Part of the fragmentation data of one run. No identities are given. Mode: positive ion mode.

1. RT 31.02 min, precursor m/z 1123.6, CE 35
994.6:7 995.6:5 1037.7:4 1065.6:100 1066.6:68 1067.6:18 1095.7:3 1096.7:3 1105.7:24 1106.6:15 1107.6:6

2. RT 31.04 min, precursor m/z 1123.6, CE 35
863.3:3 994.6:6 995.6:5 1037.6:3 1038.8:3 1065.6:100 1066.7:61 1067.7:18 1095.7:4 1096.6:2 1105.7:24 1106.7:16 1107.8:5

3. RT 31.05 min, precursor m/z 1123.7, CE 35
863.5:2 898.5:2 994.6:8 995.6:4 1037.6:3 1038.6:2 1065.6:100 1066.6:57 1067.6:20 1095.7:4 1105.7:24 1106.6:16 1107.7:5

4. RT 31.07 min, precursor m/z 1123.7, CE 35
863.4:3 994.6:7 995.6:4 1037.7:4 1038.7:3 1065.6:100 1066.6:60 1067.7:19 1095.6:4 1096.7:3 1105.7:23 1106.7:14 1107.8:5

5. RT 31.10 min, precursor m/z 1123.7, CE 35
863.6:3 994.6:6 995.5:4 996.6:2 1037.7:2 1038.7:3 1065.6:100 1066.6:56 1067.7:20 1095.7:3 1105.6:24 1106.7:14 1107.8:5

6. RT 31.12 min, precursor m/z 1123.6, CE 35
994.7:7 995.7:4 1037.7:3 1038.6:3 1065.6:100 1066.7:63 1067.6:17 1095.7:3 1096.7:2 1105.7:23 1106.7:16 1107.8:5

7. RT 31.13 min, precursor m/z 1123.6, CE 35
994.7:8 995.5:4 1037.7:3 1038.7:2 1065.6:100 1066.6:62 1067.6:20 1095.6:3 1096.6:2 1105.6:25 1106.7:17 1107.8:4

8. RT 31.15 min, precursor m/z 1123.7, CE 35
863.4:3 994.5:7 995.7:4 1037.6:4 1065.6:100 1066.6:59 1067.7:19 1095.6:4 1105.6:24 1106.6:13 1107.7:5

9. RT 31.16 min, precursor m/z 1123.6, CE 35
863.6:2 994.6:6 995.5:3 1037.6:4 1038.7:3 1065.6:100 1066.6:56 1067.6:18 1095.6:4 1096.6:4 1105.6:17 1106.7:14 1107.7:4

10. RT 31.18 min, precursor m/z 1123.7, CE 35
863.5:2 994.6:8 995.6:5 1037.7:3 1038.6:2 1065.7:100 1066.7:60 1067.7:18 1095.7:5 1096.7:2 1105.7:24 1106.7:16 1107.7:6

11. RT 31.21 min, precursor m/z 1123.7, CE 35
863.6:3 994.5:6 995.6:4 1037.7:3 1038.5:3 1065.7:100 1066.7:64 1067.7:18 1095.7:5 1096.7:3 1105.7:23 1106.7:15 1107.8:5

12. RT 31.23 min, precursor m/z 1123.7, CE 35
863.4:2 898.6:2 994.6:6 995.6:6 1037.6:3 1038.6:3 1065.7:100 1066.7:64 1067.6:21 1095.6:4 1096.6:2 1105.7:27 1106.7:16 1107.8:6

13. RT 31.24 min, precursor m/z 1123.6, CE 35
863.4:3 994.5:7 995.6:4 1037.6:4 1038.7:3 1065.6:100 1066.6:59 1067.7:18 1095.6:4 1096.6:2 1105.7:24 1106.6:16 1107.6:5

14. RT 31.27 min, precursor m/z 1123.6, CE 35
863.5:3 994.6:7 995.6:4 1037.6:4 1038.6:2 1065.7:100 1066.6:59 1067.7:17 1095.6:4 1096.7:2 1105.7:24 1106.7:14 1107.7:5

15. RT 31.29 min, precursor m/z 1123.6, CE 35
994.6:8 995.6:4 1037.6:4 1065.7:100 1066.6:58 1067.7:20 1095.7:4 1105.7:21 1106.7:14 1107.7:4

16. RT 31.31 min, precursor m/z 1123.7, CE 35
863.5:2 898.6:3 994.6:6 995.6:4 1037.5:3 1038.7:3 1065.6:100 1066.6:61 1067.7:19 1095.7:4 1096.7:3 1105.6:22 1106.7:15 1107.6:6

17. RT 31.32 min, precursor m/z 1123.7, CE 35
863.5:3 994.6:9 995.7:3 1037.7:4 1038.7:3 1065.7:100 1066.6:58 1067.6:18 1095.7:3 1096.7:3 1105.6:22 1106.7:15 1107.7:4

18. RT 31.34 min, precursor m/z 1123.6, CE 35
994.6:7 995.6:5 1037.7:3 1038.7:2 1065.7:100 1066.6:58 1067.6:18 1095.6:4 1105.6:22 1106.7:14 1107.7:5

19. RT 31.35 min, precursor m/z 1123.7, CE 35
863.5:3 994.7:7 995.6:4 1037.6:2 1038.5:3 1065.6:100 1066.6:61 1067.7:22 1095.6:4 1096.6:2 1105.7:24 1106.6:15 1107.7:5

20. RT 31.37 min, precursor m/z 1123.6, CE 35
863.5:3 994.6:7 995.7:4 1037.6:3 1038.6:3 1065.6:100 1066.6:62 1067.6:16 1095.6:4 1105.7:23 1106.6:16 1107.6:5

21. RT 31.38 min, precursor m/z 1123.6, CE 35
863.4:3 994.6:7 995.6:4 1037.6:3 1065.6:100 1066.7:61 1067.6:18 1095.7:4 1105.6:23 1106.7:15 1107.6:5

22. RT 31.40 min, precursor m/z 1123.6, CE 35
863.4:2 994.7:7 995.6:4 1037.6:4 1038.7:3 1065.6:100 1066.7:64 1067.6:18 1095.7:4 1096.7:2 1105.7:24 1106.7:16 1107.7:5

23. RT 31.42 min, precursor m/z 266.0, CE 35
249.1:100

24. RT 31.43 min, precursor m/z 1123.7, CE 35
863.5:2 994.6:7 995.6:4 1037.6:3 1038.7:3 1065.6:100 1066.6:64 1067.7:17 1095.6:3 1105.7:25 1106.6:15 1107.7:5

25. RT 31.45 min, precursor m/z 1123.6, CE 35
994.6:7 995.6:5 1037.6:3 1065.6:100 1066.6:64 1067.6:19 1095.6:4 1096.6:2 1105.7:24 1106.6:15 1107.7:6

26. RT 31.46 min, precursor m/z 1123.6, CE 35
863.5:2 994.6:8 995.6:5 1037.7:3 1065.6:100 1066.6:58 1067.7:20 1095.7:3 1096.7:2 1105.7:21 1106.7:15 1107.7:4

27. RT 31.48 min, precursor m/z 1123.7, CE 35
863.5:3 994.6:7 995.7:5 1037.7:3 1038.7:3 1065.6:100 1066.7:64 1067.7:17 1095.8:3 1105.7:24 1106.7:15 1107.8:5

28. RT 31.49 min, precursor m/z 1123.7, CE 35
863.5:3 994.5:5 995.6:5 1037.7:4 1038.7:3 1061.6:2 1065.6:100 1066.6:66 1067.7:17 1095.6:4 1096.8:3 1105.7:23 1106.7:17 1107.8:5

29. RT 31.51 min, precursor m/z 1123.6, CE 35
863.5:3 898.6:2 994.6:7 995.6:5 1037.6:3 1038.6:3 1065.6:100 1066.6:63 1067.6:18 1095.7:3 1105.7:25 1106.6:14 1107.6:6

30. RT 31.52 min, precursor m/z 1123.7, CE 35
864.5:2 994.6:8 995.6:4 1037.6:5 1038.6:2 1065.7:100 1066.6:60 1067.6:21 1095.7:3 1096.7:3 1105.7:25 1106.7:16 1107.7:6

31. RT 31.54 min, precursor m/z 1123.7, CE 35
863.4:3 994.7:8 995.7:3 996.7:2 1037.8:5 1038.6:2 1065.6:100 1066.6:60 1067.7:17 1095.5:3 1096.6:3 1105.7:26 1106.6:15 1107.8:4

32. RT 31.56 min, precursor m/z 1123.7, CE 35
994.6:7 995.6:5 1037.6:4 1038.6:3 1065.6:100 1066.6:58 1067.6:19 1095.7:4 1105.6:20 1106.6:17 1107.7:6

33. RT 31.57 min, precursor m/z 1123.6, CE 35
863.5:3 994.6:8 995.6:4 1037.7:3 1038.6:3 1061.8:2 1065.6:100 1066.7:67 1067.8:20 1095.7:3 1105.7:25 1106.7:15 1107.8:5

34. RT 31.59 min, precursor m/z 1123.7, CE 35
863.4:2 864.5:2 994.6:9 995.6:4 1037.6:3 1038.6:2 1065.6:100 1066.6:60 1067.6:20 1095.7:4 1105.7:25 1106.7:16 1107.6:5

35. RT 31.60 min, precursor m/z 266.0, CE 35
249.0:100

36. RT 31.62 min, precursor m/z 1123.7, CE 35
994.6:7 995.5:3 1037.6:3 1038.6:3 1065.6:100 1066.6:58 1067.7:21 1095.6:4 1105.7:22 1106.6:14 1107.6:5

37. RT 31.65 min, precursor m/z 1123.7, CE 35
863.4:4 994.6:6 995.5:5 996.6:2 1037.6:3 1038.6:2 1065.6:100 1066.6:63 1067.6:19 1095.6:3 1096.6:2 1105.6:24 1106.6:16 1107.7:5

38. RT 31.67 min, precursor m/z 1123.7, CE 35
863.5:2 898.5:2 994.6:6 995.6:5 1037.7:4 1065.6:100 1066.6:64 1067.6:21 1095.7:4 1105.7:26 1106.7:15 1107.8:5

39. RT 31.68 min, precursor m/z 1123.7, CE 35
863.5:2 994.5:7 995.6:5 1037.6:3 1038.6:3 1065.6:100 1066.7:56 1067.7:19 1095.6:3 1096.7:3 1105.7:23 1106.7:16 1107.8:5

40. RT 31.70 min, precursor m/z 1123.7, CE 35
863.5:3 994.6:7 995.6:4 1037.6:4 1038.7:3 1065.6:100 1066.6:60 1067.6:16 1095.5:3 1096.7:3 1105.7:22 1106.7:15 1107.6:4

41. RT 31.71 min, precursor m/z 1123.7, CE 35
863.5:2 994.6:5 995.6:4 1037.6:3 1038.6:3 1065.6:100 1066.6:59 1067.7:15 1095.6:3 1096.7:2 1105.7:25 1106.7:19 1107.7:3

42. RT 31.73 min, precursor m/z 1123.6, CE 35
863.4:2 994.6:9 995.5:3 1037.6:3 1038.7:4 1065.6:100 1066.6:61 1067.6:18 1095.6:4 1105.7:21 1106.7:15 1107.7:5

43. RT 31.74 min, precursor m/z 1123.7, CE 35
863.4:2 898.6:2 948.7:2 994.7:6 995.6:4 1037.6:3 1038.6:3 1065.6:100 1066.6:59 1067.7:19 1095.6:3 1105.6:23 1106.7:16 1107.7:6

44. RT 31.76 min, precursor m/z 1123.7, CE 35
863.5:2 994.5:7 995.5:4 1037.6:4 1038.7:3 1065.6:100 1066.6:66 1067.6:17 1095.6:3 1105.6:26 1106.7:18 1107.7:5

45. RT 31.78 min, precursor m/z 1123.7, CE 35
863.5:3 994.6:8 995.6:5 1037.6:3 1038.7:3 1065.7:100 1066.6:62 1067.7:19 1095.6:3 1105.7:23 1106.7:15 1107.7:6

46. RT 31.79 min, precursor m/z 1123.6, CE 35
863.5:3 898.5:2 994.6:8 995.6:4 1037.6:3 1038.7:3 1065.6:100 1066.6:57 1067.7:19 1095.7:4 1096.8:3 1105.6:25 1106.7:15 1107.7:5

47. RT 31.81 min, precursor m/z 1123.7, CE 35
994.5:7 995.6:5 1037.7:4 1038.7:2 1065.6:100 1066.6:53 1067.7:17 1095.8:3 1105.6:25 1106.7:12 1107.8:6

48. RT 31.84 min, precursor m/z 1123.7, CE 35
898.5:2 994.5:5 995.6:5 1037.7:3 1038.6:3 1065.6:100 1066.6:57 1067.6:19 1095.6:4 1096.5:2 1105.6:22 1106.7:14 1107.7:6

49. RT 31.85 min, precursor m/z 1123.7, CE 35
863.4:2 948.7:2 994.6:9 995.7:4 1037.7:4 1038.7:3 1065.6:100 1066.7:62 1067.7:16 1095.6:3 1096.7:2 1105.6:21 1106.7:15 1107.8:6

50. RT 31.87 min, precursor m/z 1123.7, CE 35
863.4:2 994.6:9 995.5:5 1037.6:3 1038.6:3 1065.6:100 1066.6:61 1067.6:20 1095.6:3 1096.7:2 1105.6:23 1106.6:17 1107.8:5

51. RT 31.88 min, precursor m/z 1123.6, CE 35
863.4:2 994.6:7 995.6:4 1037.6:4 1038.7:3 1065.6:100 1066.6:64 1067.7:20 1095.7:4 1096.8:2 1105.6:24 1106.7:16 1107.7:6

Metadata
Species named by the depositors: Lotus japonicus
Mass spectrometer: LTQ-FT (Thermo Fisher Scientific)
This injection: ecotype: MG-20; tissue: leaf; organism: Lotus japonicus
Data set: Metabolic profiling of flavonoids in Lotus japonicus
